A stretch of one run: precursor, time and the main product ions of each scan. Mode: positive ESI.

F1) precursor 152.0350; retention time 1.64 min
peak 79.9996 I=6
peak 93.9823 I=8
peak 107.0285 I=17
peak 110.0166 I=32
peak 111.9966 I=15
peak 119.0178 I=7
peak 126.0146 I=15
peak 134.0214 I=100
peak 135.0247 I=6
peak 152.0351 I=17

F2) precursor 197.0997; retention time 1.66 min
peak 70.0122 I=25
peak 110.0278 I=27
peak 123.0022 I=15
peak 124.0717 I=27
peak 138.0281 I=100
peak 153.0308 I=12
peak 154.0384 I=97
peak 169.1004 I=21
peak 195.0586 I=29
peak 197.0995 I=33

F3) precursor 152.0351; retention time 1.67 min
peak 93.9815 I=13
peak 106.0211 I=10
peak 107.0284 I=24
peak 108.0005 I=10
peak 110.0168 I=34
peak 111.9958 I=29
peak 119.0192 I=15
peak 126.0145 I=16
peak 134.0212 I=100
peak 152.0356 I=23

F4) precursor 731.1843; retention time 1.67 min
peak 163.0054 I=29
peak 164.0096 I=4
peak 184.9906 I=2
peak 215.0260 I=3
peak 359.0608 I=2
peak 374.0648 I=2
peak 377.0727 I=100
peak 378.0758 I=18
peak 379.0782 I=4
peak 429.0628 I=2

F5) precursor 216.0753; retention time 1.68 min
peak 108.0008 I=43
peak 109.0079 I=10
peak 144.0447 I=10
peak 158.0623 I=9
peak 172.0438 I=10
peak 184.0458 I=10
peak 200.0430 I=16
peak 201.0501 I=100
peak 202.0549 I=11
peak 216.0759 I=60

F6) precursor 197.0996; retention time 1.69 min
peak 70.0123 I=27
peak 98.0141 I=18
peak 110.0273 I=24
peak 123.0021 I=13
peak 124.0717 I=27
peak 138.0280 I=100
peak 154.0384 I=69
peak 169.1005 I=21
peak 195.0591 I=28
peak 197.0996 I=32

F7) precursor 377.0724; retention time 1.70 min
peak 120.0392 I=25
peak 135.0052 I=31
peak 136.0374 I=33
peak 163.0053 I=100
peak 168.0484 I=19
peak 195.0594 I=45
peak 197.0989 I=28
peak 375.1487 I=26
peak 375.1789 I=32
peak 377.0721 I=40

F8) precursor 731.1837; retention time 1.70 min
peak 163.0054 I=36
peak 164.0086 I=6
peak 215.0262 I=3
peak 359.0630 I=3
peak 377.0729 I=100
peak 378.0752 I=19
peak 379.0803 I=4
peak 411.0515 I=2
peak 429.0636 I=2
peak 585.1101 I=2

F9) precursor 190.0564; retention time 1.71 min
peak 80.9839 I=46
peak 107.0281 I=48
peak 122.0189 I=55
peak 129.0512 I=86
peak 144.0439 I=68
peak 146.0240 I=43
peak 147.0318 I=59
peak 160.0412 I=41
peak 188.0771 I=100
peak 190.0573 I=87

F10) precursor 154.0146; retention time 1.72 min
peak 93.9816 I=43
peak 108.0365 I=4
peak 110.0161 I=11
peak 111.9963 I=100
peak 123.0503 I=6
peak 134.0214 I=22
peak 135.0544 I=5
peak 139.9963 I=4
peak 152.0353 I=5
peak 152.0714 I=9

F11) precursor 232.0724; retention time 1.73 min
peak 109.0080 I=11
peak 121.0241 I=9
peak 122.0192 I=100
peak 123.0231 I=7
peak 134.0208 I=13
peak 200.0422 I=11
peak 215.0671 I=30
peak 216.0737 I=6
peak 230.0931 I=23
peak 232.0723 I=62

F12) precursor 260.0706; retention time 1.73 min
peak 130.0253 I=18
peak 146.0236 I=33
peak 160.0417 I=27
peak 161.0491 I=32
peak 162.0564 I=32
peak 175.0560 I=20
peak 188.0411 I=62
peak 258.0916 I=37
peak 258.1262 I=20
peak 260.0707 I=100

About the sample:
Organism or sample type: Paenibacillus peoriae
Mass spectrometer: impact HD
Material: ground coffee culture extract
Time: day 0
Extract: 50% methanol in water
Title: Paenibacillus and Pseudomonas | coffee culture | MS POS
